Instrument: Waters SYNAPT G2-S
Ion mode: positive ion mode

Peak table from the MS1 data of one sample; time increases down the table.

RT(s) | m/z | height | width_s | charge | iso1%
42 | 309.178 | 1.4e3 | 32 | - | -
46 | 124.087 | 1.9e3 | 22 | - | -
46 | 187.058 | 1.8e3 | 12 | - | -
46 | 330.059 | 1.5e3 | 12 | - | -
46 | 127.051 | 1.4e3 | 28 | - | -
46 | 123.056 | 1.3e3 | 28 | - | -
46 | 332.095 | 1.2e3 | 17 | - | -
46 | 205.068 | 7.4e2 | 17 | - | -
51 | 122.025 | 2.1e3 | 25 | - | -
51 | 164.071 | 1.7e3 | 17 | - | -
51 | 124.076 | 1.5e3 | 25 | - | -
51 | 248.113 | 1.4e3 | 17 | - | -
51 | 142.938 | 1.4e3 | 13 | - | -
51 | 255.095 | 1.3e3 | 13 | - | -
51 | 128.071 | 1.2e3 | 24 | - | -
51 | 191.044 | 1.0e3 | 17 | - | -
51 | 152.071 | 9.5e2 | 32 | - | -
51 | 228.085 | 8.9e2 | 36 | - | -
51 | 203.035 | 7.7e2 | 17 | - | -
51 | 231.098 | 7.3e2 | 17 | - | -
51 | 245.113 | 6.9e2 | 40 | - | -
51 | 188.092 | 6.3e2 | 28 | - | -
54 | 314.085 | 1.4e3 | 28 | - | -
54 | 250.959 | 1.3e3 | 15 | - | -
54 | 154.062 | 1.3e3 | 28 | - | -
54 | 158.093 | 1.0e3 | 20 | - | -
54 | 303.073 | 9.6e2 | 28 | - | -
54 | 341.027 | 7.1e2 | 32 | - | -
54 | 154.087 | 5.8e2 | 45 | - | -
54 | 186.077 | 5.1e2 | 33 | - | -
59 | 328.957 | 1.9e3 | 15 | - | -
59 | 383.036 | 1.8e3 | 16 | - | -
59 | 248.149 | 1.6e3 | 20 | - | -
59 | 173.961 | 1.2e3 | 20 | - | -
59 | 299.932 | 9.5e2 | 23 | - | -
59 | 145.966 | 8.2e2 | 20 | - | -
59 | 101.977 | 7.7e2 | 20 | - | -
59 | 242.983 | 5.6e2 | 16 | - | -
62 | 180.102 | 1.9e3 | 20 | - | -
62 | 230.114 | 1.8e3 | 28 | - | -
62 | 227.139 | 1.7e3 | 20 | - | -
62 | 229.032 | 1.7e3 | 25 | - | -
62 | 151.039 | 1.6e3 | 20 | - | -
62 | 202.119 | 1.6e3 | 20 | - | -
62 | 261.092 | 1.5e3 | 16 | - | -
62 | 124.992 | 1.3e3 | 16 | - | -
62 | 274.164 | 1.2e3 | 15 | - | -
62 | 177.054 | 1.1e3 | 20 | - | -
62 | 213.123 | 1.0e3 | 41 | - | -
62 | 384.187 | 9.0e2 | 20 | - | -
62 | 308.085 | 6.6e2 | 15 | - | -
62 | 131.951 | 6.1e2 | 28 | - | -
62 | 155.950 | 5.8e2 | 25 | - | -
62 | 232.087 | 2.8e2 | 28 | - | -
66 | 306.002 | 2.0e3 | 20 | - | -
66 | 240.086 | 1.9e3 | 23 | - | -
66 | 204.064 | 1.9e3 | 23 | - | -
66 | 233.099 | 1.9e3 | 12 | - | -
66 | 184.097 | 1.6e3 | 23 | - | -
66 | 224.067 | 1.4e3 | 20 | - | -
66 | 185.104 | 1.4e3 | 25 | - | -
66 | 197.006 | 1.3e3 | 20 | - | -
66 | 172.096 | 1.3e3 | 20 | - | -
66 | 389.044 | 1.2e3 | 15 | - | -
66 | 169.050 | 1.1e3 | 25 | - | -
66 | 194.081 | 1.0e3 | 25 | - | -
66 | 181.011 | 8.9e2 | 20 | - | -
66 | 226.107 | 8.3e2 | 23 | - | -
66 | 241.093 | 6.0e2 | 31 | - | -
66 | 275.124 | 5.1e2 | 20 | - | -
66 | 150.971 | 4.3e2 | 28 | - | -
66 | 153.104 | 3.7e2 | 28 | - | -
71 | 288.122 | 1.8e3 | 20 | 1 | 25
71 | 167.032 | 1.4e3 | 28 | - | -
71 | 245.099 | 1.4e3 | 28 | - | -
71 | 281.073 | 9.3e2 | 16 | - | -
71 | 235.080 | 7.5e2 | 16 | - | -
74 | 357.104 | 1.9e3 | 28 | - | -
74 | 222.037 | 1.6e3 | 16 | - | -
74 | 213.087 | 1.5e3 | 16 | - | -
74 | 143.034 | 1.5e3 | 16 | - | -
74 | 163.087 | 1.4e3 | 20 | - | -
74 | 167.082 | 1.3e3 | 21 | - | -
74 | 199.082 | 1.2e3 | 25 | - | -
74 | 149.072 | 9.7e2 | 32 | - | -
74 | 182.045 | 8.6e2 | 20 | - | -
74 | 139.040 | 4.2e2 | 16 | - | -
79 | 185.092 | 2.1e3 | 28 | - | -
79 | 180.981 | 1.8e3 | 16 | - | -
79 | 196.097 | 1.7e3 | 16 | - | -
79 | 369.078 | 1.4e3 | 25 | - | -
79 | 256.118 | 1.4e3 | 21 | - | -
79 | 253.116 | 1.4e3 | 16 | - | -
79 | 300.051 | 1.3e3 | 16 | 1 | 34
79 | 267.078 | 1.3e3 | 28 | - | -
79 | 104.071 | 1.0e3 | 16 | - | -
79 | 226.986 | 1.0e3 | 13 | - | -
79 | 237.086 | 1.0e3 | 40 | - | -
79 | 199.058 | 9.5e2 | 41 | - | -
79 | 144.993 | 4.3e2 | 28 | - | -
